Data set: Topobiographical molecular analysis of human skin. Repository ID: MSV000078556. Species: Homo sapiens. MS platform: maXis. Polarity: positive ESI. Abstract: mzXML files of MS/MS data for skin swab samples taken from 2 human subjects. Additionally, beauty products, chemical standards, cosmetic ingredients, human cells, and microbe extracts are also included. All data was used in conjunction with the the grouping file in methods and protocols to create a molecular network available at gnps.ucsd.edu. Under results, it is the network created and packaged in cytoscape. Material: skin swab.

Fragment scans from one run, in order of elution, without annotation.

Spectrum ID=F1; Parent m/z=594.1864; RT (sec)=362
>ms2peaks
105.0364 : 8.2
149.0239 : 20.3
150.0588 : 8.2
177.0917 : 19.5
191.0747 : 8.2
193.0538 : 26.2
194.0515 : 9.4
225.1495 : 9.4
252.2288 : 8.2
261.1698 : 9.0
291.2044 : 8.2
321.1090 : 8.2
325.1925 : 8.6
341.0615 : 8.2
359.0774 : 16.8
385.0876 : 21.5
401.2168 : 14.8
463.8732 : 8.6
473.2636 : 8.2
481.2859 : 9.8
487.3063 : 9.4
497.3465 : 8.2
523.2724 : 9.4
523.3361 : 8.2
577.1342 : 100.0
578.1348 : 62.9
583.4187 : 10.2
589.4449 : 8.2

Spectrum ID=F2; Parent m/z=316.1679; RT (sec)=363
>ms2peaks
95.0866 : 3.0
105.0342 : 26.0
106.0371 : 8.9
123.0445 : 2.4
146.0936 : 3.7
149.0584 : 19.3
150.0624 : 3.5
176.7867 : 3.2
176.9965 : 3.8
177.0912 : 100.0
178.0947 : 14.0
183.1771 : 3.2
191.1461 : 3.2
214.2163 : 3.7
215.0814 : 3.7
246.2339 : 3.5
263.2380 : 4.8
279.2318 : 3.3
295.8829 : 3.2
314.1378 : 3.0

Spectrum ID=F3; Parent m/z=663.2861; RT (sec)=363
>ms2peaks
365.1362 : 100.0
366.1396 : 33.4
367.1420 : 7.8

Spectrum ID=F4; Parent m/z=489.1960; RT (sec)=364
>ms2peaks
105.0335 : 17.7
106.0369 : 9.9
123.0440 : 17.7
163.0740 : 19.3
177.0883 : 15.3
215.0222 : 6.8
218.1244 : 6.6
221.9643 : 11.3
233.1898 : 8.5
239.9733 : 8.3
261.1857 : 5.9
277.2207 : 7.3
306.2488 : 5.9
338.0430 : 45.8
339.0457 : 7.1
339.6621 : 6.1
339.6988 : 5.9
340.0507 : 5.9
340.1135 : 100.0
341.1125 : 18.2
349.1189 : 18.2
354.0518 : 9.4
399.1099 : 7.8
400.1159 : 8.3
471.3313 : 16.5
477.1190 : 8.7
487.2796 : 6.6
487.3353 : 7.3

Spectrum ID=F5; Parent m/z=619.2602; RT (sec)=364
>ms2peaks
103.0559 : 7.3
121.0633 : 5.7
123.1150 : 6.0
163.1147 : 8.9
165.0962 : 6.8
177.0934 : 5.7
201.1104 : 7.3
209.0392 : 5.5
220.9613 : 5.7
266.1703 : 5.5
277.2182 : 6.0
279.0970 : 5.5
284.0410 : 5.5
309.2850 : 5.7
321.1086 : 100.0
321.2354 : 6.5
322.1115 : 38.4
323.1116 : 7.6
371.3069 : 5.7
439.2338 : 7.0
445.8360 : 5.7
448.6741 : 6.8
482.1190 : 5.7
491.2860 : 14.1
515.3434 : 5.7
603.4069 : 15.9
614.0874 : 5.7
617.2922 : 19.6

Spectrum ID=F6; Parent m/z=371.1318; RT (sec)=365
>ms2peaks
105.0339 : 83.9
106.0377 : 7.7
117.0716 : 4.5
163.0760 : 100.0
164.0781 : 11.3
175.1541 : 5.1
192.9951 : 4.5
209.0277 : 5.4
235.0043 : 6.2
237.0062 : 8.3
243.0650 : 4.7
252.9964 : 5.6
253.0217 : 9.8
255.0149 : 5.4
283.2632 : 45.4
284.2673 : 13.1
293.0365 : 7.3
297.1632 : 4.9
310.0969 : 10.9
310.3115 : 6.6
311.0584 : 9.4
311.0919 : 6.8
318.6679 : 5.1
334.0173 : 5.6
339.0347 : 4.5
340.1070 : 7.7
368.1425 : 7.3
369.1123 : 7.9

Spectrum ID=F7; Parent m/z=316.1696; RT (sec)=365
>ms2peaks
105.0333 : 26.1
106.0370 : 5.5
123.0444 : 11.5
136.0312 : 6.3
149.0586 : 25.3
155.1499 : 6.0
177.0915 : 100.0
178.0932 : 18.4
179.0939 : 6.0
179.1843 : 5.2
191.1763 : 5.2
244.2070 : 5.8
269.0715 : 5.2
314.3551 : 6.0

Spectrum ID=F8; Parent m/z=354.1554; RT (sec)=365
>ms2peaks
105.0329 : 100.0
135.1145 : 29.1
147.1238 : 27.9
163.0728 : 65.8
164.0785 : 24.0
177.0937 : 57.0
199.0460 : 24.0
206.1746 : 24.0
207.1349 : 26.6
220.0224 : 26.6
222.9754 : 26.6
293.1211 : 21.5
303.0700 : 58.2
313.3066 : 24.0
315.1604 : 25.3
325.0868 : 24.0

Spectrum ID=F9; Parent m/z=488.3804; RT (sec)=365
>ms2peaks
105.0329 : 31.4
129.0235 : 9.8
133.0852 : 14.7
163.0764 : 46.1
167.9903 : 11.8
177.0879 : 17.6
210.1193 : 10.2
217.9982 : 13.1
239.0583 : 10.6
257.0647 : 12.2
257.9857 : 12.7
275.0777 : 28.6
292.0378 : 11.0
298.0053 : 11.4
317.1326 : 100.0
318.1353 : 14.3
319.1314 : 9.8
336.0552 : 19.2
338.0453 : 37.5
339.0544 : 11.8
340.1136 : 11.0
359.2086 : 18.8
360.2105 : 11.8
437.0472 : 10.6
457.1722 : 10.2
470.3138 : 9.8
471.3279 : 36.3
472.3294 : 16.7

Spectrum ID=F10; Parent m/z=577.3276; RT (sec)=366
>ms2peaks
105.0337 : 21.6
105.0556 : 6.6
114.1069 : 8.0
123.0797 : 6.0
129.0535 : 12.4
133.0826 : 6.0
147.0828 : 6.6
163.0742 : 15.5
177.0907 : 100.0
178.0953 : 11.2
201.1097 : 10.3
227.1271 : 6.6
234.1591 : 7.2
235.0544 : 6.6
246.1776 : 6.0
275.0792 : 6.0
309.2867 : 12.6
354.1362 : 7.5
363.6615 : 6.3
365.1371 : 10.3
377.1996 : 20.7
385.3124 : 6.6
447.2618 : 6.6
503.1268 : 6.3
515.3749 : 6.3
545.3575 : 6.9
554.3973 : 7.2
569.9008 : 6.9

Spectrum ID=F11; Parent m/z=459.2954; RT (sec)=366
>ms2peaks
105.0358 : 9.2
106.0369 : 5.4
107.0485 : 14.6
133.0861 : 6.2
135.0804 : 15.9
136.0868 : 5.9
145.0692 : 5.6
163.0751 : 13.3
164.0768 : 6.7
173.0964 : 11.5
174.0996 : 6.2
175.1330 : 5.9
191.1070 : 100.0
192.1093 : 12.0
207.0793 : 6.2
215.0930 : 5.6
235.1254 : 8.7
236.0125 : 6.9
285.2385 : 6.2
298.0085 : 6.2
309.2064 : 20.3
312.1569 : 5.9
323.1660 : 9.2
328.0524 : 7.2
338.0477 : 15.6
414.0673 : 6.9
422.3453 : 6.2
453.2591 : 6.4

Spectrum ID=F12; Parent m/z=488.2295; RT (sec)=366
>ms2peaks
105.0338 : 13.7
106.0360 : 3.3
111.0459 : 2.3
129.0213 : 5.7
141.0203 : 3.1
159.0314 : 3.4
163.0730 : 4.4
165.0432 : 2.4
177.0909 : 4.1
183.0560 : 2.1
185.0133 : 3.5
203.0208 : 8.1
221.0323 : 4.1
239.0603 : 3.0
257.0692 : 6.5
259.1237 : 2.7
273.1721 : 2.3
275.0768 : 12.7
276.0820 : 2.1
277.0811 : 2.6
294.0185 : 2.1
312.0621 : 2.1
317.1320 : 100.0
317.2534 : 2.1
318.1367 : 8.9
338.0455 : 7.4
385.1134 : 2.3
457.1767 : 10.2

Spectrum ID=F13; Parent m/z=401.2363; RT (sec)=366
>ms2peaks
105.0330 : 32.0
106.0401 : 20.4
111.0463 : 19.4
111.1174 : 22.3
124.9817 : 19.4
129.0556 : 14.6
163.0753 : 100.0
165.0732 : 18.5
177.1066 : 20.4
183.1044 : 31.1
201.1114 : 73.8
210.1416 : 25.2
273.1654 : 57.3
291.2738 : 18.5
299.1607 : 18.5
336.3395 : 21.4
396.1510 : 18.5
399.3053 : 14.6
399.3521 : 16.5

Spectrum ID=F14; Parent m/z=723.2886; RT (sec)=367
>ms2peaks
114.0963 : 4.2
129.0213 : 4.6
133.0586 : 4.6
133.0884 : 5.0
177.0880 : 4.2
213.1148 : 5.8
227.1985 : 3.7
255.2276 : 4.2
271.1398 : 3.9
310.2840 : 4.2
310.3470 : 8.3
314.1729 : 4.2
317.1369 : 4.8
365.0011 : 5.6
365.1326 : 3.7
378.2037 : 3.9
379.1507 : 3.7
381.1086 : 100.0
382.1149 : 13.5
383.1143 : 11.4
384.1023 : 4.4
427.1534 : 3.9
556.2855 : 3.9
595.3173 : 3.9
647.4139 : 4.6
692.2252 : 4.4
708.3982 : 4.2
721.4185 : 4.4

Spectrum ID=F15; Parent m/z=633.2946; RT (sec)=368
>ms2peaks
123.0797 : 48.8
141.0174 : 60.5
145.1051 : 60.5
196.1424 : 44.2
199.1499 : 51.2
211.0937 : 44.2
215.1425 : 48.8
242.0215 : 48.8
275.0809 : 48.8
311.0558 : 34.9
317.1244 : 100.0
317.2321 : 67.4
324.2500 : 48.8
327.2930 : 55.8
335.2267 : 34.9
365.1385 : 34.9
366.1467 : 58.1
378.1573 : 46.5
453.2450 : 44.2
461.2430 : 44.2
462.7271 : 55.8
464.7424 : 51.2
516.2418 : 46.5
555.3948 : 46.5
615.3875 : 32.5

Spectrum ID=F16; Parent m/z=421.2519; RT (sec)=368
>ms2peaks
106.0401 : 56.1
129.0778 : 53.6
136.0822 : 65.8
163.0731 : 78.0
210.1272 : 46.3
307.1924 : 51.2
321.1450 : 100.0
349.2912 : 36.6
358.1961 : 56.1
387.2859 : 56.1
391.3145 : 46.3
404.2528 : 48.8
418.2753 : 46.3
419.2719 : 43.9

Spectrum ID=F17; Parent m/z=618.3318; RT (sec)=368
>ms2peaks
105.0336 : 18.0
107.0374 : 6.3
111.0428 : 14.8
112.0459 : 11.7
129.0543 : 15.1
177.0916 : 15.5
178.0954 : 6.3
179.1019 : 6.9
189.0901 : 6.6
191.0087 : 6.9
201.1116 : 29.6
202.1225 : 7.9
205.0684 : 6.6
215.0201 : 6.9
237.1432 : 7.3
269.9299 : 6.9
273.1703 : 7.6
307.2064 : 6.9
317.1295 : 6.9
320.1371 : 15.5
362.1315 : 6.6
449.2133 : 6.6
601.3202 : 100.0
601.4225 : 6.6
602.3283 : 28.1
603.3187 : 18.0
614.7823 : 6.6
616.2505 : 6.6

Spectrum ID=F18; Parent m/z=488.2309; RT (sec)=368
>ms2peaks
105.0336 : 12.2
123.0467 : 4.5
144.1273 : 4.3
163.0751 : 15.2
177.0895 : 5.9
178.0975 : 4.7
184.0634 : 4.9
217.0833 : 4.9
221.9643 : 7.3
233.1927 : 4.1
243.0774 : 4.5
257.0695 : 7.7
272.0999 : 4.5
275.0780 : 7.1
293.0913 : 4.7
293.2136 : 7.9
317.1320 : 100.0
318.1324 : 7.5
320.1390 : 11.8
338.0448 : 22.6
339.0508 : 7.7
340.0458 : 4.1
379.1084 : 4.3
387.1176 : 4.1
427.0978 : 5.9
457.1791 : 16.3
458.1779 : 6.3
471.3646 : 6.5

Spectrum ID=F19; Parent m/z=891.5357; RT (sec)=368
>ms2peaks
101.0588 : 15.5
111.0444 : 50.1
129.0547 : 31.9
130.0577 : 7.0
155.1105 : 9.0
165.0911 : 6.7
183.1007 : 15.8
201.1118 : 100.0
202.1160 : 14.9
255.1607 : 13.6
273.1695 : 89.3
274.1732 : 23.7
388.2921 : 6.3
401.2160 : 48.1
402.2200 : 9.3
473.2754 : 83.7
474.2743 : 21.2
491.2867 : 14.1
601.3211 : 36.1
602.3264 : 18.7
603.3277 : 9.9
673.3774 : 26.2
674.3808 : 14.6
801.4271 : 39.6
802.4315 : 29.6
873.4831 : 72.1
874.4872 : 47.4
875.4946 : 11.1

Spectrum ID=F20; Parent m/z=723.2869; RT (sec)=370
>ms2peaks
105.0719 : 6.1
111.0399 : 5.6
132.1154 : 6.8
163.0766 : 5.3
167.1050 : 5.3
179.1578 : 5.8
184.0688 : 5.6
191.1488 : 6.6
200.0094 : 4.8
215.0872 : 6.8
234.0101 : 6.3
245.1431 : 5.3
266.2125 : 5.3
298.2850 : 5.1
347.0966 : 4.8
357.7861 : 4.8
362.2336 : 5.6
365.1349 : 8.8
381.1093 : 100.0
382.1151 : 14.1
383.1064 : 16.4
384.1016 : 7.3
403.0106 : 4.8
414.0815 : 5.3
484.1249 : 4.8
509.2953 : 5.1
554.1260 : 5.8
573.7757 : 5.3

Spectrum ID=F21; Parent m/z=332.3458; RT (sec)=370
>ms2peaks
91.0547 : 48.0
105.0358 : 29.6
106.0447 : 7.3
126.0978 : 11.2
139.1491 : 11.2
149.0596 : 100.0
175.1015 : 11.2
180.0664 : 14.0
209.1255 : 11.7
226.0020 : 10.6
240.2690 : 21.2
241.2771 : 29.6
251.8656 : 10.6
292.7279 : 10.6
293.2194 : 13.4
309.8745 : 10.6
313.1800 : 11.2
330.3524 : 14.5

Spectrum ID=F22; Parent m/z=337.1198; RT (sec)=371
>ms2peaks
115.0583 : 82.4
139.0132 : 67.6
169.0899 : 58.8
173.1313 : 70.6
183.0561 : 64.7
223.0878 : 73.5
273.1668 : 61.8
281.2601 : 88.2
295.1583 : 55.9
295.9684 : 58.8
297.9350 : 55.9
312.0833 : 79.4
321.2748 : 55.9
324.1929 : 67.6
331.2290 : 64.7
334.3300 : 64.7
335.1270 : 100.0
335.1684 : 50.0
335.2311 : 97.1
335.2649 : 55.9

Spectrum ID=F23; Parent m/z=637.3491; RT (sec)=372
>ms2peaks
102.0673 : 48.8
109.0523 : 48.8
125.0618 : 65.1
147.1167 : 55.8
184.0703 : 76.7
221.1368 : 62.8
229.1422 : 48.8
286.1392 : 53.5
294.2095 : 62.8
310.7676 : 53.5
324.7838 : 55.8
335.1229 : 79.1
337.1062 : 48.8
337.2047 : 86.0
338.2054 : 74.4
339.2080 : 58.1
340.3600 : 79.1
354.7839 : 48.8
357.1847 : 48.8
365.1399 : 100.0
367.2461 : 81.3
367.7907 : 51.2
412.8323 : 51.2
470.0424 : 60.5
513.0848 : 74.4
617.4553 : 67.4
627.9518 : 58.1
632.2970 : 51.2

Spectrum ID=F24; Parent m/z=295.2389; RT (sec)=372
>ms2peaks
109.0998 : 11.6
117.0674 : 12.3
131.0868 : 7.2
139.1093 : 7.2
145.1159 : 11.6
147.1183 : 14.1
151.1107 : 18.9
153.0546 : 8.2
161.1291 : 11.0
163.1478 : 7.6
167.1385 : 8.8
175.1487 : 10.1
177.1622 : 12.0
181.1646 : 7.6
207.1373 : 11.6
217.1523 : 7.6
232.2095 : 7.2
235.1703 : 9.7
241.1980 : 23.0
249.2200 : 13.2
251.2035 : 7.2
257.1370 : 7.9
257.2453 : 15.4
259.2043 : 13.8
260.2036 : 12.0
275.2607 : 15.1
277.2175 : 100.0
278.2196 : 22.3

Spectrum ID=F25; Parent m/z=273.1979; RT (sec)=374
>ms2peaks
115.0563 : 28.4
128.0621 : 24.3
129.0724 : 41.9
141.0721 : 29.7
151.1419 : 27.0
153.0692 : 31.1
157.0998 : 47.3
158.0682 : 25.7
175.1171 : 35.1
183.1176 : 29.7
185.0978 : 25.7
197.1317 : 85.2
200.0318 : 25.7
210.1034 : 68.9
211.1107 : 23.0
211.1485 : 27.0
212.1606 : 21.6
215.0987 : 28.4
218.1918 : 33.8
225.1277 : 100.0
226.1364 : 50.0
240.1555 : 20.3
255.1719 : 98.7
256.1755 : 60.8

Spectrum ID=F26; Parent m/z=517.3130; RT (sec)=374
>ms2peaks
91.0554 : 71.4
111.1131 : 54.3
133.0906 : 57.1
135.1167 : 60.0
145.0093 : 57.1
183.1043 : 60.0
183.1231 : 77.1
189.1229 : 77.1
205.0996 : 54.3
217.1153 : 57.1
227.2005 : 97.1
235.1723 : 71.4
245.1421 : 57.1
273.1653 : 57.1
275.1615 : 65.7
306.0885 : 57.1
311.2605 : 60.0
313.1571 : 85.7
327.2573 : 57.1
336.3648 : 57.1
376.3036 : 91.4
459.2722 : 65.7
479.2461 : 57.1
486.1462 : 80.0
498.2152 : 65.7
499.3206 : 68.6
499.3594 : 100.0
515.3544 : 77.1

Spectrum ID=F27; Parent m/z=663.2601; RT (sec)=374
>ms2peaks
93.0655 : 8.4
179.1363 : 9.1
187.1484 : 7.7
289.6878 : 9.1
324.3628 : 8.8
325.3658 : 10.2
332.1597 : 8.1
334.1634 : 12.6
335.1320 : 12.3
338.7867 : 10.2
351.0999 : 100.0
352.0974 : 33.3
353.1007 : 9.8
353.2237 : 10.5
360.7977 : 8.8
381.8000 : 9.5
417.3849 : 8.4
472.2644 : 9.1
500.4810 : 8.4
551.1730 : 10.5
552.2831 : 9.1
556.2531 : 11.2
557.2559 : 9.1
568.3447 : 8.4
655.9754 : 35.4
656.4744 : 23.5
656.9774 : 20.7
661.4296 : 8.1

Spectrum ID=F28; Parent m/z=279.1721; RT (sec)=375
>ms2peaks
107.0839 : 3.6
119.0873 : 3.6
121.0276 : 8.7
122.0310 : 4.2
141.0930 : 3.4
149.0233 : 100.0
149.1298 : 6.1
150.0271 : 14.1
153.1332 : 5.2
165.1254 : 3.3
167.0359 : 8.7
167.1410 : 3.4
168.0367 : 3.4
171.1420 : 4.3
179.1451 : 4.0
181.1618 : 4.5
189.1630 : 4.2
193.1606 : 3.4
197.0512 : 4.3
201.0370 : 4.0
213.9247 : 3.4
223.0935 : 3.1
231.9374 : 4.2
245.2240 : 10.1
263.2374 : 8.7
264.2454 : 4.7

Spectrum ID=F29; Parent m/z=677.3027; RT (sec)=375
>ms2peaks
119.0851 : 3.2
133.0854 : 5.5
155.1053 : 3.5
164.0821 : 3.5
184.0688 : 2.9
189.0900 : 3.1
197.1266 : 3.1
225.0853 : 3.1
233.1562 : 3.3
304.9280 : 3.1
316.7790 : 3.1
326.2795 : 3.1
335.1238 : 5.9
336.1236 : 6.0
337.1053 : 7.3
365.1350 : 100.0
366.1400 : 23.6
367.1405 : 6.7
367.2112 : 3.3
367.2474 : 9.3
368.2478 : 9.9
372.3304 : 3.2
399.1840 : 3.7
404.8326 : 4.0
643.3755 : 3.1
657.4755 : 4.8
674.5096 : 16.2
675.5009 : 7.3

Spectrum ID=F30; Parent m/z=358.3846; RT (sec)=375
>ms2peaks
105.0336 : 42.8
106.0380 : 5.2
137.1325 : 4.6
155.0979 : 4.3
163.0755 : 100.0
164.0793 : 7.7
177.1224 : 4.3
201.1272 : 4.3
205.0143 : 4.6
219.9875 : 4.6
254.0968 : 3.0
324.2643 : 4.6
356.2874 : 3.2
356.3819 : 4.1

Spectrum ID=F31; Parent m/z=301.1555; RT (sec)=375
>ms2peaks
112.9672 : 30.2
152.1507 : 36.5
221.0824 : 30.2
231.2052 : 30.2
239.2366 : 31.7
240.2391 : 36.5
245.0799 : 100.0
246.0798 : 55.6
246.2349 : 33.3
254.2122 : 34.9
257.0477 : 30.2
258.2492 : 31.7
259.2563 : 28.6
275.1419 : 30.2
281.2367 : 30.2
283.2441 : 31.7
285.2821 : 36.5

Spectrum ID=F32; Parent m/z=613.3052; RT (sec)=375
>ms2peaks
107.0839 : 7.7
123.0466 : 7.4
133.0875 : 12.7
149.0248 : 7.1
177.0872 : 9.4
178.0930 : 6.5
233.0925 : 6.5
241.2242 : 6.5
273.1752 : 13.6
294.7669 : 8.0
301.1397 : 19.5
302.1442 : 11.2
317.2120 : 10.0
325.7797 : 6.5
329.1913 : 6.8
335.1260 : 100.0
336.1316 : 25.4
337.1031 : 39.5
338.1162 : 11.8
338.7931 : 6.8
348.7914 : 7.1
360.8022 : 8.3
382.8066 : 6.5
384.3218 : 7.4
401.2188 : 6.8
451.2973 : 7.4
510.1795 : 7.4
595.2963 : 8.9

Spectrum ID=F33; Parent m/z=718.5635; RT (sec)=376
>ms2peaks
109.0689 : 39.0
113.0581 : 42.4
121.0630 : 39.0
133.0887 : 35.6
138.1378 : 37.3
184.0688 : 39.0
193.1220 : 33.9
218.9738 : 37.3
221.1408 : 69.5
256.2451 : 35.6
257.2422 : 35.6
261.1407 : 40.7
273.1865 : 37.3
296.3344 : 37.3
305.1538 : 44.1
306.2801 : 42.4
310.2000 : 42.4
365.1354 : 52.5
368.2407 : 42.4
376.2383 : 39.0
431.1991 : 35.6
456.3524 : 42.4
481.3554 : 35.6
518.2903 : 39.0
529.3703 : 39.0
679.4379 : 45.8
701.5110 : 100.0
702.5154 : 35.6

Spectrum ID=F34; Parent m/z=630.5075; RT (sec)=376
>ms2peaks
107.0518 : 13.3
131.0686 : 15.2
133.0864 : 29.7
177.1134 : 25.9
255.2229 : 20.3
262.7367 : 19.0
265.1631 : 32.3
287.2566 : 27.2
300.0285 : 14.6
313.1342 : 13.9
335.1245 : 58.2
337.1103 : 20.9
413.3252 : 14.6
418.1777 : 15.2
427.2727 : 19.0
430.2326 : 15.2
459.2813 : 22.8
460.2892 : 15.2
517.6704 : 15.2
565.3725 : 14.6
569.4439 : 19.0
570.4516 : 16.5
589.0922 : 13.9
591.3044 : 14.6
613.4510 : 100.0
614.4502 : 43.7
615.4502 : 19.0
616.4644 : 25.9

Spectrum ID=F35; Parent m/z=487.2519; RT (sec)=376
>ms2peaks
116.1077 : 62.9
117.0910 : 62.9
127.0394 : 68.6
144.1177 : 57.1
163.0741 : 68.6
178.0153 : 60.0
179.0513 : 71.5
186.1300 : 60.0
189.1174 : 65.7
233.1198 : 100.0
239.1229 : 68.6
259.2326 : 65.7
261.0990 : 68.6
266.2611 : 60.0
276.2610 : 62.9
291.1483 : 74.3
301.1556 : 57.1
302.1466 : 71.5
330.1624 : 88.6
339.7977 : 65.7
358.7758 : 71.5
368.7941 : 60.0
369.3021 : 71.5
400.6870 : 74.3
418.3362 : 65.7
479.8591 : 65.7
484.1380 : 74.3
485.2921 : 94.3

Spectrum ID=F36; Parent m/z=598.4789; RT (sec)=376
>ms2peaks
126.0978 : 12.9
127.0394 : 13.5
133.0894 : 14.6
177.0922 : 24.6
272.1425 : 14.0
273.1620 : 26.9
301.1417 : 18.1
302.1432 : 26.9
368.3954 : 18.7
379.7868 : 14.0
402.3593 : 19.3
416.3429 : 22.8
416.3736 : 16.4
424.2993 : 18.1
433.3849 : 14.6
456.4368 : 14.0
462.8415 : 14.6
474.4059 : 14.0
474.7967 : 13.5
475.3157 : 14.6
484.7331 : 12.9
491.4270 : 15.8
510.7007 : 14.0
559.8833 : 12.9
563.3840 : 14.0
589.9394 : 100.0
590.4441 : 82.5
590.9401 : 24.0

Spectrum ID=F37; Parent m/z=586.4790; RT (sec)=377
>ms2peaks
105.0719 : 7.6
120.0242 : 6.0
133.0854 : 33.0
134.0905 : 6.3
147.0635 : 6.0
161.1164 : 7.3
177.1117 : 24.4
221.1371 : 9.2
243.2325 : 22.8
244.2336 : 8.4
265.1626 : 7.9
287.2556 : 11.5
294.7621 : 6.8
301.1413 : 10.0
325.7867 : 7.1
331.2892 : 8.1
348.1233 : 6.3
353.2175 : 7.1
354.6752 : 6.8
371.2355 : 10.7
375.1592 : 6.5
415.2560 : 14.9
447.8489 : 6.3
525.4041 : 11.5
569.4240 : 100.0
570.4313 : 36.1
571.4269 : 12.3
584.9110 : 7.1

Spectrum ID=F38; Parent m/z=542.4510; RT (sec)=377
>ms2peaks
121.0654 : 5.7
133.0835 : 22.1
155.1746 : 7.5
177.1120 : 12.6
178.1161 : 5.7
221.1377 : 13.5
243.2376 : 8.2
244.2298 : 11.0
261.1101 : 7.3
265.1607 : 5.9
267.1572 : 7.5
287.2574 : 9.8
306.8335 : 7.3
310.1929 : 7.5
360.3062 : 7.3
371.2292 : 17.8
404.8245 : 5.9
485.3197 : 8.2
498.4944 : 10.0
501.8966 : 5.7
507.5074 : 6.4
525.4000 : 100.0
526.4009 : 33.6
527.4088 : 7.1
539.3536 : 7.5
540.3179 : 7.8
540.3527 : 5.9
540.3953 : 5.7

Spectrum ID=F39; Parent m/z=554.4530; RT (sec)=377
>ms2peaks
117.0931 : 12.2
117.9596 : 9.3
227.1990 : 9.3
279.1899 : 13.8
301.1346 : 15.0
313.7607 : 11.0
369.2267 : 13.8
372.3477 : 9.3
374.3326 : 11.0
388.3422 : 15.9
402.3574 : 12.6
430.3925 : 20.3
443.7645 : 10.2
446.3901 : 10.6
519.4631 : 15.9
526.8572 : 9.3
539.3321 : 14.2
545.9138 : 100.0
546.4154 : 72.7
546.9185 : 27.6
551.6528 : 9.8

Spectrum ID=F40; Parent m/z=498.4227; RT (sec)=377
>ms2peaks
113.1025 : 3.7
133.0847 : 20.6
135.0993 : 4.1
155.1769 : 9.2
156.1784 : 3.7
177.1133 : 11.6
199.2045 : 5.6
221.1407 : 4.5
239.1535 : 5.8
241.0852 : 3.9
243.2310 : 17.6
244.2297 : 3.9
265.0847 : 4.7
273.1689 : 13.5
284.1180 : 3.9
287.2587 : 13.6
316.7684 : 3.9
327.2034 : 21.9
328.2048 : 6.5
364.2266 : 4.1
375.3045 : 4.1
437.3435 : 4.9
446.3019 : 4.5
479.8907 : 4.3
481.3732 : 100.0
482.3751 : 43.6
483.3786 : 9.2
488.8871 : 3.9

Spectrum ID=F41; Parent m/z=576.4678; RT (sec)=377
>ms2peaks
149.0229 : 18.6
205.0861 : 9.4
206.0928 : 4.1
227.1291 : 2.4
268.1591 : 3.3
279.1589 : 24.2
280.1596 : 6.1
281.1617 : 2.8
301.1409 : 100.0
302.1430 : 9.2
355.7169 : 2.1
388.3368 : 2.4
402.3698 : 2.8
430.3953 : 2.4
479.3421 : 2.1
557.3403 : 2.1
567.9277 : 6.5
568.4240 : 8.1
568.9252 : 2.4
574.3578 : 2.1
574.8857 : 2.5

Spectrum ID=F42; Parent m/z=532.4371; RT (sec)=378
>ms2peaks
111.0776 : 7.4
121.0260 : 7.4
275.1616 : 7.7
289.6809 : 7.7
306.1617 : 7.7
316.7719 : 8.7
324.3658 : 8.0
339.2884 : 8.0
359.8045 : 7.7
361.2730 : 8.0
369.2276 : 9.0
369.3844 : 12.2
404.3566 : 8.7
417.3802 : 8.3
425.3063 : 7.7
481.2767 : 7.7
490.4093 : 8.0
510.4939 : 12.5
514.3560 : 11.5
516.4647 : 9.0
523.9025 : 70.5
524.4033 : 100.0
524.9028 : 16.3
525.4112 : 11.9
527.0124 : 8.3
529.2833 : 7.7
529.3469 : 10.6

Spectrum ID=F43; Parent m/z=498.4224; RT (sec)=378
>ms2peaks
133.0863 : 22.4
141.1167 : 3.3
155.1815 : 10.5
161.1158 : 6.1
177.1121 : 19.5
199.2069 : 6.5
221.1371 : 6.7
228.1320 : 3.3
243.1217 : 3.7
243.2300 : 17.6
265.1674 : 7.1
273.1642 : 5.9
283.1718 : 4.4
287.2584 : 11.5
294.7622 : 4.9
301.1384 : 3.5
302.7621 : 5.3
309.1861 : 4.2
317.2782 : 6.5
327.2013 : 24.6
378.3021 : 3.3
393.3231 : 4.4
448.4004 : 3.4
468.8447 : 4.0
479.3455 : 4.2
481.3728 : 100.0
482.3783 : 30.3
483.3737 : 6.8

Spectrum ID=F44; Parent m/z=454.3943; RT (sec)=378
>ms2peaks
113.1300 : 4.1
133.0863 : 21.5
155.1078 : 4.3
156.1793 : 4.1
161.1199 : 6.0
171.1384 : 5.2
175.1514 : 4.1
177.1134 : 21.5
178.1173 : 4.3
231.1025 : 4.1
240.1570 : 4.5
243.2316 : 13.8
244.2369 : 6.0
265.1659 : 9.9
279.0903 : 4.3
283.1774 : 24.9
284.1716 : 4.3
287.2580 : 11.6
309.2028 : 4.7
325.3644 : 6.2
349.2997 : 6.7
368.3475 : 4.1
370.1699 : 4.5
393.3170 : 4.3
416.3907 : 4.3
437.3472 : 100.0
438.3495 : 20.2
439.3586 : 6.7

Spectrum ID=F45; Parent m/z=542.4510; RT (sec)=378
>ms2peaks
133.0862 : 44.7
163.1655 : 15.5
172.1334 : 14.9
177.1112 : 38.5
197.0903 : 15.5
201.2119 : 16.1
221.1417 : 15.5
261.1108 : 17.4
262.1094 : 16.1
273.1865 : 14.9
287.2501 : 34.8
301.1464 : 14.9
307.2691 : 15.5
327.1984 : 23.0
329.2057 : 20.5
338.7886 : 14.9
371.2294 : 32.9
382.8266 : 25.5
387.2389 : 16.1
393.3246 : 15.5
481.3728 : 26.7
498.4908 : 26.1
507.4994 : 34.8
524.7056 : 16.1
525.3992 : 100.0
526.4003 : 26.7
539.3201 : 32.3
539.3570 : 15.5

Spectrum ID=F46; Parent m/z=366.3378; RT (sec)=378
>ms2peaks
89.0627 : 7.7
107.0909 : 7.7
109.0523 : 7.4
113.1363 : 7.0
133.0855 : 8.1
134.0880 : 13.3
135.0428 : 7.4
149.0206 : 7.4
155.1771 : 8.4
169.1907 : 8.1
177.1087 : 18.9
184.0068 : 7.4
189.0928 : 8.4
193.0805 : 7.7
195.1218 : 38.9
196.1310 : 8.1
210.1474 : 7.7
225.0465 : 8.8
243.0926 : 7.4
243.2281 : 19.3
302.1432 : 9.8
303.2847 : 7.4
309.2902 : 7.4
324.3225 : 14.7
343.1741 : 7.7
349.2949 : 100.0
350.2965 : 24.2
351.2990 : 13.3

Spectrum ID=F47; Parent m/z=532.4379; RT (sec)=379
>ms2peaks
141.1285 : 13.3
177.1516 : 11.3
202.1606 : 11.8
240.1354 : 10.8
251.0774 : 10.8
271.1660 : 11.3
336.2339 : 12.8
343.2441 : 17.4
344.2430 : 11.3
371.2386 : 16.4
376.1843 : 14.4
380.2655 : 16.4
387.4228 : 11.8
388.3469 : 22.0
431.3922 : 13.3
455.0132 : 13.3
479.5643 : 11.8
481.2594 : 14.4
501.8878 : 13.8
512.0090 : 11.3
519.0464 : 11.3
521.8718 : 12.3
523.8990 : 100.0
524.4005 : 81.0
524.9007 : 45.1
525.0108 : 11.8
529.3719 : 12.8
530.8885 : 13.3

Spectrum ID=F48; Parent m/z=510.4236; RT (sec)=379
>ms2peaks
227.1982 : 16.1
233.0805 : 28.2
289.2516 : 8.1
310.6939 : 9.4
311.6987 : 8.1
316.7826 : 8.1
316.9879 : 8.7
336.2360 : 10.1
360.3120 : 11.1
368.3914 : 10.7
386.2302 : 9.1
386.7500 : 8.1
387.8025 : 9.4
388.3327 : 9.7
388.3604 : 9.1
444.4069 : 9.4
446.3767 : 8.7
457.4466 : 8.7
486.8538 : 8.1
488.4314 : 10.4
495.4680 : 8.1
501.3446 : 9.7
501.8877 : 100.0
502.3876 : 84.6
502.8943 : 18.8
503.3976 : 10.1
508.3349 : 8.7
508.8735 : 16.1

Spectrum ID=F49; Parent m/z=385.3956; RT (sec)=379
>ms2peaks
135.0475 : 5.3
138.1331 : 5.3
253.0819 : 4.8
253.2179 : 4.8
263.2332 : 5.3
265.1366 : 6.5
282.2779 : 4.8
320.1461 : 5.5
324.1928 : 5.5
324.3252 : 100.0
325.3330 : 26.9
326.3292 : 4.3
343.3268 : 5.0
355.1847 : 5.3
361.2315 : 4.8
364.0370 : 7.0
383.2019 : 47.0

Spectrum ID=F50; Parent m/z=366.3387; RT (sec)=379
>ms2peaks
105.0706 : 5.9
127.8879 : 7.0
133.0864 : 28.4
135.0452 : 6.2
136.0497 : 7.0
139.9171 : 5.9
151.0980 : 6.7
161.0998 : 6.5
177.1114 : 7.9
195.1226 : 56.0
199.2074 : 7.0
243.2309 : 8.2
258.2093 : 6.2
261.2404 : 6.5
274.1436 : 6.2
305.1087 : 6.2
309.1903 : 7.0
313.2187 : 6.2
324.3279 : 20.8
345.0329 : 6.2
345.2060 : 11.1
349.2423 : 6.7
349.2949 : 100.0
349.9472 : 6.5
350.2977 : 7.9
351.3023 : 9.4
352.3091 : 6.7
362.9320 : 7.3

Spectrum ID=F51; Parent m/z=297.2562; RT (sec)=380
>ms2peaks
109.0993 : 35.9
110.1054 : 18.8
111.1195 : 10.6
119.0873 : 16.7
121.0994 : 16.7
123.1166 : 13.9
138.1612 : 10.2
147.0829 : 9.8
153.1259 : 18.4
154.1302 : 9.4
155.1439 : 20.0
162.1335 : 10.2
163.1134 : 11.8
167.1436 : 10.2
169.1215 : 55.5
209.1473 : 11.8
223.1759 : 10.2
237.1899 : 11.0
239.2333 : 14.3
251.2354 : 20.4
257.2461 : 82.5
258.2502 : 20.8
261.2179 : 15.5
275.2579 : 11.4
277.2136 : 13.9
279.2319 : 100.0
280.2327 : 34.3
286.9940 : 11.8
